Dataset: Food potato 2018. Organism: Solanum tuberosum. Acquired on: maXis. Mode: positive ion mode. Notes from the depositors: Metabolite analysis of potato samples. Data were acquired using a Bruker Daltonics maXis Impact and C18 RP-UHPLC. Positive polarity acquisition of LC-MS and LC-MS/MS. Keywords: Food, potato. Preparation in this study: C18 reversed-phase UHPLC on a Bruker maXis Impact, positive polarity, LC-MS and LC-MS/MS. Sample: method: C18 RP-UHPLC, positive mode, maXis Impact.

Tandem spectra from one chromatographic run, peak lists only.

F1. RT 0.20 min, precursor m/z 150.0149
strong (>30%): 86.992 105.003 128.019 110.008
medium (5-30%): 96.987 123.013 100.024 68.983 146.030 82.013 118.035 106.003 107.000 87.994 124.013 147.030 124.994
weak (<5%): 88.992

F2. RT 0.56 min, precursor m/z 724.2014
strong (>30%): 680.211 167.034 681.215 127.032
medium (5-30%): 682.214 518.159 186.105 168.036
weak (<5%): 622.029 621.136 289.070 724.202

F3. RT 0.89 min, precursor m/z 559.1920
strong (>30%): 188.070
medium (5-30%): 205.096 189.073 146.059

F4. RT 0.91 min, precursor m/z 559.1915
strong (>30%): 188.070
medium (5-30%): 205.096 189.073 146.059

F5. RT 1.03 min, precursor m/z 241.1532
strong (>30%): 195.149 241.155 152.093 165.102
medium (5-30%): 137.070 153.102 136.098 124.074 164.032 149.106 224.056 150.126 151.085 148.074 121.073 196.154 207.111 141.104 206.043 96.068 120.083 80.050 145.077 125.108 97.063 132.042
weak (<5%): 95.057

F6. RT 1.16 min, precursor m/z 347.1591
strong (>30%): 347.159
medium (5-30%): 261.122 146.058 137.060 121.066
weak (<5%): 144.084 188.068 195.092 222.114 189.089 331.168

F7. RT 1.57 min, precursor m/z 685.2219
strong (>30%): 307.079 217.096 144.080
medium (5-30%): 308.082 139.037 167.032 218.100 145.083 289.070
weak (<5%): 141.051 223.058

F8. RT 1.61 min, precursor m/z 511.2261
strong (>30%): 144.080 217.095
medium (5-30%): 222.109 167.032 151.073 293.186 145.083 266.166 218.099 509.170
weak (<5%): 123.044 317.057 317.120

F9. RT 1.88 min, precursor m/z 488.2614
strong (>30%): 147.042
medium (5-30%): 266.161 222.110 123.043 293.102 293.185 367.269 148.047 165.053 310.209
weak (<5%): 223.110 294.108

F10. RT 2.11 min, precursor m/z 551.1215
strong (>30%): 163.038
medium (5-30%): 411.057 429.069 164.041 145.026 135.043 393.048 273.026 249.025
weak (<5%): 405.069 412.058 231.016 447.078

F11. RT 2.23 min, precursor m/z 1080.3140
strong (>30%): 163.038 355.101 377.083
medium (5-30%): 164.041 356.104

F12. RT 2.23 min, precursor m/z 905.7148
strong (>30%): 163.038 747.138
medium (5-30%): 374.076 748.142 585.109 164.040 567.104 586.110 551.620 429.069 551.117 411.060

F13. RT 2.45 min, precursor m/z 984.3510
strong (>30%): 177.053 160.095 142.085 322.147 339.105
medium (5-30%): 984.347 125.058 178.056 321.095 161.099 323.149 501.159 304.138
weak (<5%): 145.027

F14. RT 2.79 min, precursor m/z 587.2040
strong (>30%): 147.042 211.069 259.090 293.100
medium (5-30%): 194.043 148.046 277.101 260.095 294.103
weak (<5%): 212.072 213.087

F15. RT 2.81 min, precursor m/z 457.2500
strong (>30%): 147.042
medium (5-30%): 208.026 177.052 182.049 148.045 124.038 179.047 136.074 233.059 119.047 185.162 293.093 86.095 327.085 222.107 455.192
weak (<5%): 294.105 303.135 455.158 308.088 145.027 137.059 83.050 181.046 321.098

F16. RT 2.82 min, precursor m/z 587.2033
strong (>30%): 147.042 293.099
medium (5-30%): 211.067 278.087 259.091 260.074 148.046 165.090 294.102
weak (<5%): 207.099 317.064 161.095

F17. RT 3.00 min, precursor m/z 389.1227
strong (>30%): 130.048 241.033 84.044 253.033 355.075 213.997 238.087 270.059
medium (5-30%): 222.068 177.031 196.053 199.069 182.025 336.069 224.071 254.037 356.077 257.074 129.064 153.064 252.048 373.085 220.076 221.061 340.105 196.971 317.021 197.059 233.056 179.046 145.058 255.047 112.038 211.070 131.047 243.032

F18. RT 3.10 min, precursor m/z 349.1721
strong (>30%): 167.032 222.111
medium (5-30%): 123.041 293.183 165.051 223.115 145.024 168.033 177.054 130.060
weak (<5%): 294.194

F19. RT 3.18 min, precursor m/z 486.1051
strong (>30%): 317.062
medium (5-30%): 318.065 147.040 295.048 321.062 253.036 302.036 222.106
weak (<5%): 277.038 303.046 271.045

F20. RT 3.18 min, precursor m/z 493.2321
strong (>30%): 333.057 317.062 147.042
medium (5-30%): 334.060 222.110 293.184 318.067 185.163 295.046 321.057
weak (<5%): 148.044 213.157 409.044

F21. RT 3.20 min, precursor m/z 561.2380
strong (>30%): 561.238
medium (5-30%): 269.146 415.202 147.041 559.223
weak (<5%): 297.143 397.195 270.147 416.207 379.178 317.066 267.131 249.115 311.157 312.163 233.124 251.140 259.115

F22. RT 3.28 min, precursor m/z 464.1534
strong (>30%): 131.047
medium (5-30%): 163.073 132.050 103.052 317.060

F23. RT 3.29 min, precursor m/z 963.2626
strong (>30%): 317.062
medium (5-30%): 479.114 318.065 801.215 963.267 293.099 147.042 802.218
weak (<5%): 480.117

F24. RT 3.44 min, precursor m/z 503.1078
strong (>30%): 167.031 147.042
medium (5-30%): 501.219 168.033 237.023 240.999 385.040 211.168 403.051 129.101 219.013 135.115 222.988 367.072 185.011 201.005 259.011 493.101 127.036 148.043 349.059 120.079 209.123 85.028 203.020
weak (<5%): 137.093 331.075 331.043 281.030 204.977 157.046 239.023 429.045

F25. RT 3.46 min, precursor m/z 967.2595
strong (>30%): 293.099 147.042 167.032 185.042
medium (5-30%): 294.102 148.045 275.089 317.063
weak (<5%): 168.034

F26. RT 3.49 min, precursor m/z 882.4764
strong (>30%): 882.475
weak (<5%): 147.041 317.066 880.466 866.479 129.103 136.074 293.098 331.085

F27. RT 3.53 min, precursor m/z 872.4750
strong (>30%): 872.475 129.100
medium (5-30%): 868.486 869.488 185.162 570.319 456.275 147.074 799.444 799.944 736.391 246.141 502.292 749.908 766.902 766.397 800.446 326.168 213.157 864.465
weak (<5%): 870.490 750.409 358.171 276.165 374.197 440.209 244.125 863.963 356.189 228.167 849.470 130.047 767.404 737.390 84.080 590.323

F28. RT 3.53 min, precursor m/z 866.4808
strong (>30%): 866.480
weak (<5%): 129.099

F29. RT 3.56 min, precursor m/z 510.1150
strong (>30%): 147.042 289.068
medium (5-30%): 203.019 237.024 261.072 219.015 185.010 257.032 201.006 367.068 149.021 347.067 119.048 363.056 349.057 299.088 315.049 166.998 148.045 239.021 290.068 221.028 85.027 189.054 120.078 233.081
weak (<5%): 507.086 299.035 163.039 189.007 377.002 110.070 332.046

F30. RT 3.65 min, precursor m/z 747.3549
strong (>30%): 207.172 225.183 189.161 243.192 145.048 183.173
medium (5-30%): 261.203 165.160 163.058 147.046 325.108 244.194 151.109 127.041 226.189 70.064 133.099 223.163 262.205 208.176 85.031 622.020 705.370 123.115 190.163 129.098 317.063 618.224 146.049 293.095 177.053 489.184
weak (<5%): 443.275 149.134

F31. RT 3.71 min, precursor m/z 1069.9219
strong (>30%): 1069.922 563.214 377.153
medium (5-30%): 110.069 159.089 448.189 564.218 349.158 1065.668 1065.918 1065.419 1050.911 1051.414 1051.165 1026.398 378.157 175.106 324.127 120.079 1066.164 1026.151 130.063
weak (<5%): 1026.645 233.125 1065.166 420.195 435.221 1066.415 1051.667 449.193 1026.896 318.142 240.096 1051.918 429.296 1019.645

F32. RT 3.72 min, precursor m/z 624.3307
strong (>30%): 622.022
medium (5-30%): 539.999

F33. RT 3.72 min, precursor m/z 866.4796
strong (>30%): 866.479
weak (<5%): 145.046 563.214 199.165 864.132 110.070 863.928 163.058 325.108 863.724 159.089 863.535 213.157 377.155 864.459 324.122 701.823 209.099 349.149 448.187 702.340 136.071 289.087 85.025 127.039 317.062 175.108 130.063 183.144 378.150

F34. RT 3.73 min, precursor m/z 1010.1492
strong (>30%): 1006.499 1007.505 293.098 147.042
medium (5-30%): 1008.500 1010.147 110.069 159.088 860.448 324.126 209.099 563.211 275.089 305.060 120.078 347.075 1007.417 329.059 136.074 249.036 377.148 768.400 852.494 411.086 342.221 257.079 294.104
weak (<5%): 1006.382 148.047 1008.430 290.144 318.145 991.642 323.104

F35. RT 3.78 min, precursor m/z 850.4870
strong (>30%): 850.486
weak (<5%): 159.090 110.071 249.097 230.110 120.080 435.159 130.063 221.103 147.041 129.099 563.216 163.056 459.228

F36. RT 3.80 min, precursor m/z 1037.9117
strong (>30%): 249.096 435.158 221.101 1037.911 320.132
medium (5-30%): 159.090 436.161 250.098 175.106 110.069 120.079 435.218 130.064 1033.403 1019.154 994.137 994.636 1019.406 176.078 1033.661 222.103 183.148 1033.904 261.121 994.390 1033.159 987.639 1034.159 233.125 532.213
weak (<5%): 318.142 617.301 321.135 129.101 437.165 987.137

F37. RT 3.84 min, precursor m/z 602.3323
strong (>30%): 183.172
medium (5-30%): 165.161 243.193 145.048 109.099 85.028 184.175 189.163 207.172 398.332 163.065 147.044 129.051

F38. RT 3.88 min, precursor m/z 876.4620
strong (>30%): 876.465
weak (<5%): 230.111 872.510 136.074 129.100 159.088

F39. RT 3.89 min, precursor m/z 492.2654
strong (>30%): 398.337 399.343
medium (5-30%): 134.043 260.074 145.047 278.080 400.345
weak (<5%): 396.324 116.034

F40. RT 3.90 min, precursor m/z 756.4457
strong (>30%): 756.445 414.333 253.192 738.427 397.310
medium (5-30%): 145.046 415.334 270.215 129.100 230.112 576.382 226.152 739.433 186.119 283.238 183.148 189.088 317.142 254.197 300.262 136.073 163.055 126.052 167.104 622.022 185.094 147.040 213.082 127.037 231.116 740.435 120.079 502.254 398.309 255.202 577.386
